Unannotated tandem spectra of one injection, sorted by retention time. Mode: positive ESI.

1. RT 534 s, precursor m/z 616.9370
Peak m/z: 115.111; 133.102; 231.194; 280.171; 322.071; 327.776; 339.729; 365.129; 407.233; 531.813; 597.943; 608.416; 609.394; 613.418; 613.928; 613.967; 614.479; 616.929
height: 11; 14; 14; 12; 11; 11; 10; 18; 13; 11; 11; 15; 12; 26; 19; 19; 11; 100

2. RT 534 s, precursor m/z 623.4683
Peak m/z: 115.110; 117.093; 231.190; 233.175; 312.762; 369.788; 552.879; 598.462; 611.967; 612.463; 617.803; 619.907; 620.417; 620.485; 620.987; 621.409; 621.486; 623.465
height: 11; 7; 15; 12; 7; 9; 7; 9; 12; 13; 12; 9; 17; 100; 48; 9; 34; 71

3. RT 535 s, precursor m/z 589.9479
Peak m/z: 115.075; 115.109; 117.090; 159.147; 173.153; 174.151; 175.130; 231.197; 233.174; 250.900; 290.240; 291.217; 292.220; 407.297; 425.306; 465.341; 483.348; 588.084
height: 13; 40; 48; 21; 100; 23; 39; 46; 28; 13; 18; 40; 14; 15; 13; 30; 15; 26

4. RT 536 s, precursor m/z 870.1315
Peak m/z: 97.104; 115.111; 117.088; 173.149; 175.130; 175.154; 231.195; 233.175; 347.290; 371.238; 386.306; 641.950; 735.727; 867.159; 867.444; 867.655; 868.158; 870.134
height: 10; 17; 15; 24; 16; 9; 10; 17; 9; 12; 10; 11; 10; 9; 10; 88; 100; 57

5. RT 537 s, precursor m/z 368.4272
Peak m/z: 107.965; 115.118; 127.073; 138.980; 165.158; 226.047; 256.892; 321.108; 324.326; 365.135; 366.142; 368.427
height: 7; 8; 7; 8; 7; 7; 7; 8; 7; 9; 23; 100

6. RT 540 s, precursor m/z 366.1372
Peak m/z: 133.084; 163.082; 227.035; 319.283; 337.205; 366.138
height: 9; 11; 9; 9; 10; 100

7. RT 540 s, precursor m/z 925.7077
Peak m/z: 117.090; 123.944; 173.152; 175.131; 226.948; 291.212; 299.052; 314.234; 317.927; 457.903; 485.930; 556.874; 880.736; 922.005; 923.020; 923.356; 924.016; 925.700
height: 7; 8; 6; 13; 6; 6; 6; 6; 6; 6; 6; 7; 6; 100; 36; 6; 11; 15

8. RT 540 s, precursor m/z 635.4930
Peak m/z: 115.112; 117.091; 159.140; 173.153; 174.154; 175.129; 231.190; 243.175; 327.763; 356.773; 429.280; 626.976; 627.477; 627.980; 628.468; 629.964; 630.472; 635.490
height: 3; 3; 3; 10; 3; 3; 3; 4; 5; 3; 3; 15; 9; 6; 3; 5; 3; 100

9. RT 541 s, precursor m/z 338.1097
Peak m/z: 107.963; 204.955; 251.135; 252.871
height: 100; 54; 57; 51

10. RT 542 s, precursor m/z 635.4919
Peak m/z: 115.112; 117.090; 173.153; 175.131; 231.193; 233.173; 269.721; 270.221; 298.741; 299.245; 347.276; 356.783; 626.975; 627.476; 627.978; 629.458; 629.949; 635.487
height: 5; 5; 8; 3; 4; 4; 3; 2; 4; 2; 2; 3; 15; 13; 5; 4; 3; 100

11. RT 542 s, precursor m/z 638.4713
Peak m/z: 115.112; 117.090; 173.151; 231.191; 233.174; 269.720; 298.739; 357.282; 626.978; 627.479; 627.980; 629.447; 629.951; 630.455; 635.491; 635.992; 636.491; 638.470
height: 11; 11; 13; 4; 4; 7; 6; 4; 29; 19; 14; 7; 7; 4; 100; 79; 52; 74

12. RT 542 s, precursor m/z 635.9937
Peak m/z: 115.109; 117.090; 118.093; 173.153; 174.158; 175.133; 231.195; 233.173; 330.240; 385.805; 429.276; 626.978; 627.475; 627.976; 628.487; 629.454; 629.952; 635.990
height: 8; 11; 3; 15; 4; 5; 6; 6; 3; 4; 3; 26; 18; 8; 4; 7; 3; 100

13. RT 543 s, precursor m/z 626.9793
Peak m/z: 115.110; 117.090; 173.152; 174.155; 175.131; 231.195; 233.172; 269.718; 272.194; 289.232; 298.741; 301.223; 327.756; 356.785; 405.317; 463.362; 624.804; 626.974
height: 37; 14; 71; 22; 23; 27; 21; 45; 14; 15; 40; 14; 21; 14; 16; 15; 24; 100

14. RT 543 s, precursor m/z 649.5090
Peak m/z: 117.091; 173.153; 173.176; 173.988; 309.116; 314.858; 337.103; 366.139; 499.861; 556.841; 626.977; 629.927; 640.981; 641.495; 645.953; 646.456; 646.953; 649.502
height: 7; 11; 7; 7; 7; 6; 10; 7; 6; 7; 6; 7; 14; 8; 8; 19; 21; 100

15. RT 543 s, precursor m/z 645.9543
Peak m/z: 115.108; 135.004; 155.110; 184.894; 233.172; 269.716; 278.241; 283.144; 337.099; 365.143; 526.408; 626.957; 637.951; 642.454; 642.945; 643.470; 644.168; 645.954
height: 12; 12; 12; 12; 27; 13; 12; 14; 13; 15; 13; 19; 19; 25; 23; 18; 12; 100

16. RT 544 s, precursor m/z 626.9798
Peak m/z: 115.111; 117.090; 173.153; 174.157; 175.131; 214.153; 231.193; 233.170; 243.174; 269.717; 270.220; 289.239; 291.215; 298.738; 327.763; 347.280; 356.780; 626.974
height: 29; 18; 77; 14; 10; 18; 22; 20; 16; 29; 13; 10; 11; 30; 22; 13; 10; 100

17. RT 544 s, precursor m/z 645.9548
Peak m/z: 133.084; 159.140; 173.152; 299.241; 309.193; 337.095; 365.130; 367.235; 396.255; 417.065; 637.428; 640.163; 641.496; 641.935; 641.984; 642.441; 642.986; 645.955
height: 15; 9; 9; 9; 9; 10; 15; 9; 9; 8; 12; 11; 11; 19; 10; 19; 9; 100

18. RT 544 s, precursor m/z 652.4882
Peak m/z: 111.112; 173.151; 242.923; 312.772; 337.102; 365.139; 370.794; 427.167; 626.964; 627.473; 648.415; 648.945; 649.432; 649.504; 650.002; 650.423; 650.503; 652.481
height: 7; 13; 7; 8; 17; 7; 7; 7; 9; 7; 8; 23; 20; 95; 100; 12; 53; 54

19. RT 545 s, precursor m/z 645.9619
Peak m/z: 115.108; 117.096; 173.156; 231.194; 337.108; 349.268; 476.897; 539.757; 626.964; 637.939; 638.437; 640.990; 641.488; 641.927; 642.443; 643.461; 643.496; 645.953
height: 23; 8; 10; 7; 10; 7; 7; 7; 7; 11; 10; 16; 8; 12; 17; 9; 9; 100

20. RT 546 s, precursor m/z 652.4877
Peak m/z: 115.109; 173.155; 231.189; 272.701; 330.756; 337.104; 626.980; 627.972; 640.990; 641.493; 641.994; 648.935; 649.429; 649.504; 649.929; 650.008; 650.510; 652.483
height: 9; 6; 4; 4; 4; 17; 11; 6; 7; 5; 6; 8; 8; 100; 6; 74; 44; 34

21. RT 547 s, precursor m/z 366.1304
Peak m/z: 141.112; 151.100; 153.101; 161.132; 301.715; 351.202; 363.243
height: 67; 73; 100; 70; 63; 73; 67

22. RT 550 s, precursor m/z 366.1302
Peak m/z: 128.059; 179.088; 195.000; 243.096; 244.101; 347.316
height: 100; 100; 100; 70; 100; 95

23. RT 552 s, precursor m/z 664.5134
Peak m/z: 101.099; 166.132; 173.155; 174.153; 231.192; 249.210; 282.956; 414.839; 445.316; 496.868; 605.448; 655.996; 656.501; 656.849; 662.454; 662.507; 662.840; 664.509
height: 6; 5; 6; 6; 5; 6; 6; 6; 6; 5; 5; 12; 18; 5; 7; 6; 5; 100

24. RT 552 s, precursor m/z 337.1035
Peak m/z: 107.963; 135.061; 184.887; 186.887; 207.132; 276.162; 335.229; 337.100
height: 6; 6; 5; 7; 6; 7; 8; 100

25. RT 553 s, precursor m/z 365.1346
Peak m/z: 158.965; 163.071; 192.942; 214.219; 237.925; 243.095; 261.105; 282.946; 312.164; 363.208; 365.134
height: 2; 2; 2; 2; 2; 4; 2; 2; 2; 3; 100

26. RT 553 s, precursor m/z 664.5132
Peak m/z: 115.109; 117.090; 173.151; 175.131; 231.192; 232.191; 233.172; 235.182; 269.717; 298.743; 356.805; 506.339; 655.984; 656.499; 656.994; 658.480; 662.592; 664.507
height: 4; 9; 7; 4; 5; 3; 4; 3; 4; 3; 3; 3; 13; 8; 4; 4; 3; 100

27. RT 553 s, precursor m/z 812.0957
Peak m/z: 115.110; 117.093; 173.151; 175.129; 193.102; 233.175; 269.718; 291.208; 350.271; 365.136; 476.366; 802.099; 808.265; 808.819; 809.549; 809.614; 810.115; 812.089
height: 19; 10; 16; 17; 10; 15; 10; 10; 11; 10; 9; 15; 10; 10; 10; 85; 100; 91

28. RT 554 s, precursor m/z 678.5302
Peak m/z: 107.966; 117.092; 139.915; 173.152; 175.133; 337.102; 365.133; 366.141; 589.413; 609.153; 640.938; 660.621; 670.018; 671.017; 674.969; 675.465; 675.984; 678.521
height: 9; 19; 9; 10; 9; 41; 52; 19; 10; 10; 10; 11; 14; 13; 14; 22; 17; 100

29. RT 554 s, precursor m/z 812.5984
Peak m/z: 115.110; 116.114; 117.089; 134.113; 173.152; 200.944; 231.192; 233.178; 269.716; 330.253; 369.247; 808.531; 809.143; 809.611; 810.117; 810.294; 810.617; 812.593
height: 15; 7; 35; 8; 20; 8; 14; 8; 7; 8; 7; 8; 10; 100; 67; 9; 48; 42

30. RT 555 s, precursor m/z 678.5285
Peak m/z: 107.089; 115.110; 174.159; 175.141; 231.187; 337.105; 338.108; 365.132; 366.142; 457.852; 666.997; 668.550; 670.489; 674.973; 675.474; 676.477; 676.969; 678.525
height: 9; 7; 10; 9; 10; 24; 13; 41; 20; 8; 9; 9; 8; 17; 23; 9; 10; 100

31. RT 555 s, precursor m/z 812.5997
Peak m/z: 115.109; 173.153; 175.125; 231.193; 232.201; 233.170; 289.232; 387.263; 513.483; 645.541; 795.514; 802.103; 809.614; 809.982; 810.118; 810.623; 810.941; 812.593
height: 28; 34; 9; 16; 13; 13; 13; 9; 11; 10; 12; 8; 79; 12; 100; 48; 16; 43

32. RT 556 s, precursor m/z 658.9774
Peak m/z: 117.091; 173.152; 175.132; 214.155; 231.192; 233.172; 241.198; 269.716; 270.218; 291.216; 298.739; 327.759; 347.279; 388.279; 655.995; 656.498; 656.999; 658.973
height: 23; 70; 18; 22; 48; 20; 27; 21; 32; 17; 29; 24; 26; 19; 100; 87; 49; 42

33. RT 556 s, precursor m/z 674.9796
Peak m/z: 173.150; 231.192; 234.050; 255.230; 300.797; 309.703; 337.100; 365.131; 386.790; 429.331; 475.191; 666.969; 670.517; 670.970; 671.469; 671.967; 672.490; 674.975
height: 19; 13; 12; 29; 13; 13; 49; 42; 13; 12; 12; 18; 26; 21; 31; 14; 12; 100

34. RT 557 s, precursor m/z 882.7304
Peak m/z: 145.122; 146.125; 217.179; 218.182; 277.933; 289.236; 290.237; 361.295; 362.287; 433.352; 434.355; 505.411; 649.522; 650.534; 865.699; 866.698; 867.704; 882.719
height: 100; 18; 38; 12; 8; 84; 8; 38; 12; 16; 15; 21; 11; 7; 21; 18; 9; 31

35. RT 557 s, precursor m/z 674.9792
Peak m/z: 117.087; 173.156; 249.153; 255.231; 309.273; 337.100; 365.134; 366.134; 496.856; 666.471; 666.966; 670.005; 670.502; 670.975; 671.475; 672.481; 673.479; 674.976
height: 13; 16; 11; 21; 10; 16; 22; 17; 10; 13; 13; 15; 12; 32; 16; 15; 13; 100

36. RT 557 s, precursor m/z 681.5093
Peak m/z: 117.088; 173.152; 243.946; 255.228; 337.103; 365.135; 365.298; 366.133; 512.709; 656.524; 670.507; 677.954; 678.450; 678.525; 678.947; 679.025; 679.528; 681.503
height: 8; 14; 6; 12; 18; 26; 6; 9; 7; 9; 8; 13; 14; 93; 9; 100; 53; 43

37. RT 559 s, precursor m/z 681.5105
Peak m/z: 115.109; 117.089; 173.154; 233.178; 337.102; 365.136; 366.143; 385.345; 655.998; 656.494; 670.003; 670.524; 677.956; 678.456; 678.525; 679.026; 679.528; 681.503
height: 7; 6; 13; 6; 16; 37; 8; 6; 5; 6; 7; 11; 17; 7; 100; 88; 43; 60

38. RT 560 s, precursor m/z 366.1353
Peak m/z: 107.969; 112.090; 130.989; 152.099; 163.082; 243.093; 267.177; 347.253; 366.138
height: 12; 14; 14; 16; 22; 31; 21; 18; 100

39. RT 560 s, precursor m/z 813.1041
Peak m/z: 115.112; 117.091; 118.091; 173.149; 174.159; 231.193; 233.171; 327.756; 329.260; 365.134; 369.252; 594.114; 801.598; 809.615; 810.113; 810.619; 811.120; 813.096
height: 11; 12; 10; 42; 18; 20; 13; 12; 12; 11; 12; 12; 16; 85; 100; 92; 31; 58

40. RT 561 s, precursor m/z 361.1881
Peak m/z: 87.100; 105.033; 107.966; 135.018; 158.967; 162.907; 163.074; 164.076; 190.902; 192.944; 217.078; 226.947; 258.050; 279.084
height: 7; 21; 24; 6; 6; 6; 100; 30; 7; 12; 7; 7; 6; 7

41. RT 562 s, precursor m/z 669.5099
Peak m/z: 115.111; 117.089; 173.153; 243.174; 272.196; 429.284; 658.475; 658.978; 659.480; 665.513; 666.010; 666.520; 666.906; 666.988; 667.489; 667.991
height: 5; 4; 6; 4; 3; 4; 4; 7; 4; 6; 10; 8; 4; 86; 100; 39

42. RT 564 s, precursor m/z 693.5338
Peak m/z: 100.079; 115.112; 117.090; 162.907; 231.195; 241.203; 260.920; 272.199; 284.055; 356.945; 513.884; 579.402; 656.153; 679.440; 685.010; 685.523; 691.515; 693.532
height: 5; 12; 10; 5; 8; 6; 5; 5; 5; 6; 7; 5; 5; 5; 7; 7; 6; 100

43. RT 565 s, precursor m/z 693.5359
Peak m/z: 115.111; 117.090; 118.098; 137.102; 173.152; 175.132; 233.174; 269.718; 272.698; 362.901; 679.448; 685.011; 685.506; 686.518; 691.474; 691.506; 691.567; 693.530
height: 5; 6; 3; 3; 4; 4; 7; 3; 3; 5; 3; 8; 7; 4; 4; 5; 4; 100

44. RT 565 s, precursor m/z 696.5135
Peak m/z: 115.110; 117.088; 173.152; 174.151; 175.133; 233.172; 243.171; 348.280; 360.851; 685.022; 685.514; 686.018; 692.883; 693.529; 693.817; 694.032; 694.534; 696.512
height: 6; 11; 17; 5; 5; 5; 5; 5; 5; 14; 18; 8; 5; 95; 5; 100; 44; 58

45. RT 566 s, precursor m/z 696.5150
Peak m/z: 115.110; 173.152; 231.195; 233.174; 270.220; 685.018; 685.517; 686.019; 686.529; 687.498; 687.992; 693.530; 694.032; 694.533; 696.510
height: 8; 16; 8; 5; 3; 13; 7; 5; 3; 4; 4; 100; 93; 46; 68

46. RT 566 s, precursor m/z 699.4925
Peak m/z: 115.112; 174.153; 185.135; 214.158; 233.171; 371.239; 372.246; 429.288; 488.331; 687.478; 688.011; 696.005; 696.511; 696.627; 696.876; 697.012; 697.517; 699.488
height: 10; 4; 5; 4; 5; 4; 6; 7; 4; 6; 4; 75; 100; 5; 4; 71; 21; 25

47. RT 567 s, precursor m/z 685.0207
Peak m/z: 115.110; 117.090; 173.152; 231.194; 269.720; 272.197; 289.240; 298.740; 301.218; 327.762; 328.264; 347.273; 385.806; 405.314; 473.849; 681.869; 682.850; 685.019
height: 19; 12; 21; 25; 10; 13; 12; 13; 8; 13; 8; 11; 9; 8; 11; 9; 15; 100

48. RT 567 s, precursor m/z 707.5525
Peak m/z: 117.087; 173.149; 231.194; 365.135; 366.139; 369.791; 454.854; 475.118; 608.418; 699.545; 703.920; 703.994; 704.498; 705.002; 705.176; 705.615; 705.822; 707.544
height: 9; 7; 17; 42; 17; 11; 7; 7; 7; 9; 8; 11; 47; 24; 9; 10; 8; 100

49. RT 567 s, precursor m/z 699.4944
Peak m/z: 173.154; 231.193; 243.171; 371.240; 688.004; 696.008; 696.509; 697.013; 697.510; 699.490
height: 4; 5; 3; 3; 3; 72; 100; 65; 14; 27

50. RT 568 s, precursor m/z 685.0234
Peak m/z: 115.111; 117.090; 159.134; 169.046; 173.153; 217.178; 231.193; 233.174; 241.199; 269.721; 270.226; 289.236; 298.736; 299.749; 327.761; 356.784; 414.824; 685.014
height: 21; 18; 13; 14; 68; 18; 29; 16; 13; 21; 17; 15; 25; 14; 21; 17; 14; 100

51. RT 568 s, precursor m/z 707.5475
Peak m/z: 99.085; 173.154; 174.156; 231.197; 365.133; 366.138; 552.341; 694.643; 700.021; 700.261; 703.316; 703.896; 703.982; 704.494; 704.993; 705.493; 705.984; 707.547
height: 7; 10; 6; 6; 72; 15; 6; 6; 7; 7; 7; 6; 16; 15; 15; 12; 7; 100

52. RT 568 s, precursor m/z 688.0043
Peak m/z: 115.111; 117.091; 173.154; 175.132; 231.192; 233.171; 269.718; 270.219; 289.231; 307.748; 327.767; 330.234; 388.787; 405.315; 685.019; 685.519; 686.018; 688.001
height: 28; 22; 40; 21; 36; 33; 43; 24; 20; 18; 24; 24; 18; 24; 100; 75; 48; 35

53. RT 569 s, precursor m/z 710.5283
Peak m/z: 173.149; 274.694; 309.221; 315.158; 364.767; 365.137; 366.142; 551.325; 699.033; 699.529; 702.019; 706.479; 706.978; 707.481; 707.551; 708.048; 708.550; 710.526
height: 12; 7; 10; 6; 7; 25; 8; 7; 13; 11; 8; 8; 12; 16; 90; 100; 53; 43

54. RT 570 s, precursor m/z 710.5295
Peak m/z: 115.114; 117.088; 233.174; 278.935; 365.135; 366.141; 685.522; 699.028; 699.538; 700.053; 706.466; 706.981; 707.548; 707.974; 708.049; 708.261; 708.551; 710.532
height: 9; 6; 9; 6; 18; 23; 10; 8; 8; 6; 9; 11; 100; 12; 100; 8; 51; 46

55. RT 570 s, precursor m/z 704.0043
Peak m/z: 137.098; 173.153; 233.072; 271.124; 289.236; 338.225; 365.135; 367.243; 619.483; 695.480; 697.591; 699.034; 699.987; 700.487; 700.577; 700.863; 701.015; 703.995
height: 6; 19; 6; 6; 6; 6; 57; 7; 6; 8; 6; 9; 25; 17; 6; 6; 11; 100

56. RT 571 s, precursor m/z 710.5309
Peak m/z: 117.092; 173.152; 227.202; 309.232; 365.133; 366.140; 371.749; 450.012; 538.773; 685.515; 706.985; 707.470; 707.548; 707.967; 708.047; 708.546; 708.965; 710.526
height: 3; 7; 5; 4; 7; 11; 4; 4; 4; 8; 6; 15; 95; 6; 100; 36; 4; 30

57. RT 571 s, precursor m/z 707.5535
Peak m/z: 115.109; 117.090; 173.154; 225.184; 227.211; 233.175; 365.134; 366.136; 696.488; 699.023; 699.546; 703.997; 704.498; 704.615; 705.002; 705.501; 706.009; 707.546
height: 7; 5; 4; 4; 4; 4; 22; 5; 5; 4; 4; 19; 21; 4; 20; 8; 7; 100

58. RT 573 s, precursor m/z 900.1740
Peak m/z: 115.111; 117.090; 118.094; 119.098; 173.153; 175.132; 232.193; 243.177; 269.725; 270.012; 357.900; 718.599; 896.688; 897.181; 897.679; 898.187; 898.673; 900.162
height: 19; 14; 14; 9; 20; 10; 10; 10; 9; 10; 9; 13; 58; 100; 60; 30; 16; 25

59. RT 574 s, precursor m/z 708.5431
Peak m/z: 156.090; 173.158; 175.126; 175.958; 269.722; 279.128; 289.249; 365.134; 607.396; 704.497; 704.996; 705.258; 705.508; 705.649; 706.008; 706.473; 706.978; 708.550
height: 18; 22; 18; 23; 20; 22; 18; 100; 26; 20; 60; 23; 24; 24; 23; 34; 42; 100

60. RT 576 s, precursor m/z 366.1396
Peak m/z: 105.035; 107.965; 159.958; 243.106; 243.136; 319.286; 327.074; 366.136
height: 11; 9; 12; 10; 10; 10; 12; 100

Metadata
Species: Homo sapiens
Mass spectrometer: maXis
Study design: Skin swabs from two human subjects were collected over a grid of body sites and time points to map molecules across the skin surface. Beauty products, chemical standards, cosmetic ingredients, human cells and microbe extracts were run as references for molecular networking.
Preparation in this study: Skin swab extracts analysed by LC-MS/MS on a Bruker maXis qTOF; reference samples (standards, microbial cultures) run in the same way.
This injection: material: skin swab
Study: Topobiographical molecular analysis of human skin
